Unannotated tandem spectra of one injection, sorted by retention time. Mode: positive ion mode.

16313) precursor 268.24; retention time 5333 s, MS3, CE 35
212.0792	100
251.9862	14

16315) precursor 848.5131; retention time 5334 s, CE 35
264.9320	5
309.2039	5
311.1472	17
313.2131	5
329.2945	5
403.2050	6
529.1284	16
683.3306	7
727.4154	17
787.3619	12
831.2424	100

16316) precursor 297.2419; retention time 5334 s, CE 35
183.0854	5
197.1444	10
211.1178	8
213.1498	4
225.1507	7
239.0414	15
279.1544	100

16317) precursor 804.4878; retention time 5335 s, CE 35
267.2084	4
311.2908	7
315.3269	6
373.3781	20
374.2677	6
397.2079	5
463.2991	5
568.6940	6
594.1217	6
601.4775	5
684.3911	12
743.4313	12
761.8115	6
787.3464	100
788.4186	54

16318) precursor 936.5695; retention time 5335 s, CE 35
308.9875	8
373.3241	20
417.3079	6
505.2639	5
533.5107	6
573.4909	5
659.1906	7
743.3898	6
815.3710	17
831.3940	18
875.6709	4
919.2733	100

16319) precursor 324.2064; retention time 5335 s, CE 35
268.2079	100

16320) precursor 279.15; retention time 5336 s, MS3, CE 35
95.0663	11
106.8485	8
108.9086	7
120.9532	7
127.3610	6
133.0601	7
144.9890	9
147.0508	11
157.0759	7
161.1355	7
163.0217	10
173.1434	8
177.0640	9
183.0705	21
197.3871	8
201.1778	7
203.3137	26
221.2573	29
235.3182	6
237.2844	31
243.1916	30
261.2848	100

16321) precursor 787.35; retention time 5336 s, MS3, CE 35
373.2809	15
385.2679	17
399.4029	17
506.0247	23
549.1800	16
683.3002	100
711.8163	15

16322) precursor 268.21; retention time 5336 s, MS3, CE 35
212.1089	100
252.1871	6

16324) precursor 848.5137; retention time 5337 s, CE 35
353.4078	5
373.0951	18
417.0939	10
441.1231	5
727.1629	9
831.3249	100

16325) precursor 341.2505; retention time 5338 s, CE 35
323.2950	100

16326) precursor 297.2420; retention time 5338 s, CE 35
182.9831	4
197.0408	6
211.1139	9
213.0847	5
225.1693	14
237.1063	8
239.2036	21
261.2747	5
279.1851	100

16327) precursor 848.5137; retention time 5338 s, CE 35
373.2691	8
374.3205	7
397.3014	5
401.0688	5
416.9941	11
418.1556	6
488.7848	4
507.1769	5
526.6638	4
551.4147	4
681.1537	5
727.2512	5
728.3116	8
744.2067	4
787.1542	6
788.3040	6
822.1257	4
831.3387	100
832.3241	66

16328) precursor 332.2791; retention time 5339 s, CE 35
169.0783	7
180.8953	10
183.0878	6
197.2441	8
198.9694	6
221.0379	4
225.2704	6
228.1176	6
243.1050	6
253.2501	13
265.2085	7
268.2175	6
283.3476	21
291.2214	11
296.2501	24
301.3021	8
307.2498	6
311.8127	8
314.3027	98
315.1157	100

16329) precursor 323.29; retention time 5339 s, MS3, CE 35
125.1491	8
143.3299	9
151.0676	9
155.2146	15
156.8308	9
163.2317	12
164.8647	11
169.1228	74
182.0226	11
183.1030	66
197.1392	23
205.1484	9
207.1572	8
225.3340	19
245.0038	10
247.2477	30
263.4550	8
276.9648	12
284.9001	17
287.1011	13
295.2767	14
305.3004	100

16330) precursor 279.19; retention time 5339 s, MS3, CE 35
94.8892	31
96.9038	12
98.9959	8
109.1808	12
112.8690	24
123.0360	30
125.2265	8
126.8215	9
129.1111	13
131.0688	14
137.3056	8
167.0136	15
169.3445	27
174.8335	11
183.0324	30
196.9299	21
220.8884	30
221.5013	9
231.2031	12
237.0727	11
243.3272	97
261.3605	100

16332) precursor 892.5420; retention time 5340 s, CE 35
313.3340	5
353.2075	7
355.4140	5
373.1380	7
593.2995	4
771.3593	13
873.9119	6
875.3766	100

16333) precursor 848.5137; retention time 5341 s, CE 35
264.8703	4
311.3008	4
373.3323	6
416.8401	6
549.4326	4
727.2003	8
743.4515	5
787.2664	5
831.3859	100

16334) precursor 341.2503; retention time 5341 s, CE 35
323.2922	100

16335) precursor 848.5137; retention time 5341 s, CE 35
311.1467	4
373.2618	10
549.2258	4
681.5595	5
699.0622	4
725.0828	5
727.3865	28
728.4503	7
831.3201	100
832.3789	96

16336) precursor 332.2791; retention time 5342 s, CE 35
146.9883	6
160.9731	6
165.0077	10
183.1157	15
212.8366	5
229.2664	5
253.2121	5
255.1212	22
261.1612	4
272.1023	7
283.1834	18
289.7662	6
314.1627	100
315.2364	32

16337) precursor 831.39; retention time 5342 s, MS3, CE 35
299.3299	75
307.0004	56
329.2367	96
373.1169	100
489.3709	20
604.7517	63
683.5792	38
786.6830	31

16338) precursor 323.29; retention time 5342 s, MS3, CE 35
110.9690	9
119.0009	6
131.0393	11
134.9868	8
150.9687	11
157.2628	7
168.9206	28
174.8743	9
177.1077	15
183.0332	100
195.0653	6
197.1191	46
205.2802	11
221.4044	7
225.2908	10
245.3710	18
247.3729	38
259.3055	6
281.2568	7
287.0729	31
295.4189	38
305.2387	85

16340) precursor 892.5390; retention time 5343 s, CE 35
373.2711	8
416.9012	7
637.1429	6
733.3022	4
771.5118	10
831.5204	7
875.3619	100

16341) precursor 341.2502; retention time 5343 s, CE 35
323.3797	100

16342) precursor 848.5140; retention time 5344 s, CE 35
353.2268	6
354.8179	4
373.3302	23
403.3439	5
593.2865	16
726.1812	4
727.7890	5
787.2963	4
831.3504	100
832.4301	77

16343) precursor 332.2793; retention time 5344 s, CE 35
135.0863	17
149.1737	22
151.1522	7
153.0304	12
155.0706	8
168.9296	14
213.0165	51
216.8774	16
229.2084	10
239.3011	5
247.2354	7
251.1899	35
261.8297	38
279.2125	46
283.2681	14
286.9489	29
298.2159	33
301.0869	27
314.2418	24
315.0949	100

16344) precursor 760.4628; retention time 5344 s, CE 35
224.9984	4
353.4379	4
373.3915	7
548.7925	9
639.2960	9
743.2629	100

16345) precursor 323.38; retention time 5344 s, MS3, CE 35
119.1478	4
121.0991	10
135.1315	4
141.0410	6
151.0154	10
168.9938	22
170.9364	4
183.1210	52
197.0518	31
205.2798	5
210.9764	5
219.2516	5
245.1522	9
247.1430	27
269.2819	5
287.2405	14
295.3705	8
305.3261	100
307.4058	4

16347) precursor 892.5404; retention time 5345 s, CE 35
311.1103	7
373.2370	8
461.0824	6
593.6193	7
771.2863	11
875.3449	100

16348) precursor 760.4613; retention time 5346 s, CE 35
225.1388	4
373.3031	14
417.1064	7
639.2047	15
742.6657	7
743.2993	100

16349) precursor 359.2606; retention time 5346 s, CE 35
247.2854	4
265.2174	7
315.2593	8
341.3350	100

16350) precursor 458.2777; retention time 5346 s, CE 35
128.9268	10
132.9424	24
134.9184	6
187.2298	10
194.9843	14
209.1706	6
243.1861	28
306.2988	6
366.9573	13
371.3767	43
381.3601	10
400.1782	30
403.9792	14
412.3188	29
415.4509	17
417.3068	10
420.8498	9
426.3893	15
427.1846	61
439.5396	47
440.3028	100
441.1358	72

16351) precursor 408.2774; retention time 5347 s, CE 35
140.8918	18
157.0018	4
182.9826	8
196.8337	7
245.0546	5
281.1412	6
308.3464	12
309.3696	8
310.0167	6
328.0406	6
341.3834	75
355.1303	6
359.3196	24
373.2505	9
375.6901	5
385.2085	7
390.0900	100
391.0096	12

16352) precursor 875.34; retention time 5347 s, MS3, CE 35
267.1808	45
373.3424	17
377.7466	28
397.0605	55
417.0083	79
429.4698	80
595.7315	70
771.2367	100
771.9644	24
856.5922	26

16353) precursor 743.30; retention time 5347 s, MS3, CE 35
235.2169	19
373.3610	16
397.2039	32
463.4575	19
549.3588	14
639.0909	100
722.9476	25

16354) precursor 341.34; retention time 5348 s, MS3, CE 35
106.9510	8
135.0881	18
136.0447	5
148.0189	7
158.9652	6
161.1459	5
163.2819	5
173.0366	12
187.1947	22
203.2917	5
233.0473	25
235.2323	5
247.3672	18
251.3509	100
323.2359	57

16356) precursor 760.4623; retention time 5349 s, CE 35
265.2108	6
341.2787	6
353.4034	4
365.2620	7
507.4247	5
637.3010	5
639.3962	10
743.3546	100

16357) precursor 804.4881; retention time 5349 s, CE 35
311.3352	4
683.3085	12
699.1644	5
787.2669	100

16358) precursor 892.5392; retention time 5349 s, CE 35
308.3757	8
354.0518	4
373.2269	8
400.1042	4
442.1726	5
502.5732	6
587.4257	5
591.6819	5
638.2263	9
771.3949	15
772.5096	27
833.1804	12
846.6773	8
853.7916	5
875.3109	94
876.3137	100
876.9588	7

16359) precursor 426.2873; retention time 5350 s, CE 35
139.0962	27
160.0258	40
263.2392	79
288.2266	13
325.3900	26
346.2014	36
357.4069	48
362.2267	19
390.0868	26
408.0371	100
409.3839	87

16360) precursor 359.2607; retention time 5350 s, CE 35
247.1840	6
251.2582	23
341.3736	100

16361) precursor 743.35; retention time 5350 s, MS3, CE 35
221.0768	52
237.2632	20
249.4544	30
267.1621	29
269.4606	15
271.0243	27
303.1299	24
309.2853	47
327.4484	100
343.3711	17
353.1171	45
373.3162	43
416.7009	24
419.4084	31
431.1765	39
441.2998	26
533.2321	23
637.1826	32
639.3916	85
681.4251	43
699.1710	22
700.8061	55

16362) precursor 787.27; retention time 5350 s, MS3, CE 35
249.0869	64
373.2961	12
489.7458	12
579.2739	100

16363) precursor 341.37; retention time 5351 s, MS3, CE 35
107.0035	6
115.1583	9
121.0154	16
144.7405	8
148.8449	28
150.9244	12
161.0938	6
172.9984	37
177.2734	8
187.1614	21
213.3096	5
217.1957	21
233.2316	51
247.1852	21
251.2957	45
255.0538	11
271.4266	6
286.8918	12
299.3519	6
323.4311	100
326.3226	14

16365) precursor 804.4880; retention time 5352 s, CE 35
225.1356	5
265.2622	34
295.1964	5
308.8003	7
339.0706	32
353.1739	9
370.6927	5
373.1818	4
417.0848	21
463.2413	8
485.1266	9
498.4222	10
549.1504	33
551.2465	18
577.3400	9
683.0385	13
699.7391	9
725.0293	6
787.3365	100

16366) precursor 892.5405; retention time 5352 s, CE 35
294.9208	5
297.2985	8
312.2913	8
442.1456	4
464.4020	9
534.2172	8
549.7711	11
593.3476	18
611.5562	6
619.4081	11
636.9951	7
723.6054	5
772.6158	26
831.0416	4
832.7046	4
849.2620	11
857.1125	4
875.3112	70
876.4033	100

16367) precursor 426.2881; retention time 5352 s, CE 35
132.9829	9
156.9489	6
166.0003	7
173.0190	9
275.3014	9
283.2867	9
313.3244	32
322.1427	11
325.2943	20
328.3619	11
337.2394	16
339.8321	10
344.0421	23
370.4245	7
379.6700	16
388.1037	11
391.0226	32
394.9951	11
407.3239	19
408.2587	100
409.1802	41
417.7848	13

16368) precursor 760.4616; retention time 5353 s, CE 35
309.2086	4
353.3828	11
463.5100	5
726.0315	5
743.3302	66
744.3553	100

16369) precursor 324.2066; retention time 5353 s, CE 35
268.2132	100

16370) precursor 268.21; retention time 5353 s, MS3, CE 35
212.1378	100
252.1409	5

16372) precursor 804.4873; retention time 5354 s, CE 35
269.1036	4
637.1322	8
683.2479	7
698.9917	4
787.3643	100

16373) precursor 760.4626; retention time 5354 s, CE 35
373.2682	6
549.8043	4
639.2786	5
640.1732	6
743.3058	37
744.2979	100

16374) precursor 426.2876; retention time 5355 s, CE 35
158.9006	9
197.1018	9
237.2958	13
253.2560	21
281.3036	17
287.7290	10
297.0876	11
299.0593	12
338.8193	31
365.4158	33
372.2857	9
373.3100	18
385.1469	30
391.1216	35
395.1281	18
396.7470	32
398.1281	17
407.7271	50
408.3463	100
409.2660	49
411.2414	9
417.1172	9

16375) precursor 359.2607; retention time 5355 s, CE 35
247.2134	5
251.1939	24
265.2789	10
341.2412	100

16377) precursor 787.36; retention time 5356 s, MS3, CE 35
265.1570	15
299.2232	12
311.3718	23
353.2226	42
355.5175	34
357.3858	18
372.6700	41
375.1440	21
400.8394	27
445.0686	91
489.3484	11
505.0211	32
507.6696	13
591.1126	14
593.4670	10
681.6639	77
683.4120	100
743.2449	86

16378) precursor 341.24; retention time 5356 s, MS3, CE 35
97.0168	7
109.1673	7
117.1169	18
121.0842	7
133.3943	11
163.2207	9
173.1230	28
191.1506	8
233.2119	38
247.3214	41
251.3658	76
258.9489	14
287.2210	5
297.0972	7
313.2960	7
323.2955	100

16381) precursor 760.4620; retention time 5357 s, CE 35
249.1446	11
271.1079	9
342.0397	6
373.2479	7
417.8581	5
550.3787	5
590.5380	5
700.0774	6
711.5967	5
743.5302	26
744.4612	100

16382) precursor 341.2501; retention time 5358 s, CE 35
301.1822	5
325.2206	100

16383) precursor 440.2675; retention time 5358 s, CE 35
135.0625	11
136.9672	19
146.8840	7
237.1607	4
244.1259	5
255.2237	13
271.1532	8
278.0912	7
297.3468	9
298.3237	4
323.0563	9
325.9672	5
327.9991	12
343.3932	7
345.2234	7
373.6527	8
383.0707	6
390.2792	15
405.1493	4
410.1709	8
422.2246	52
423.3569	100

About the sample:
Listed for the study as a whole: food metagenome, blank sample
Mass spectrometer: LTQ-FT (Thermo Fisher Scientific)
Run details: food: Yogurt; organism: food metagenome
Data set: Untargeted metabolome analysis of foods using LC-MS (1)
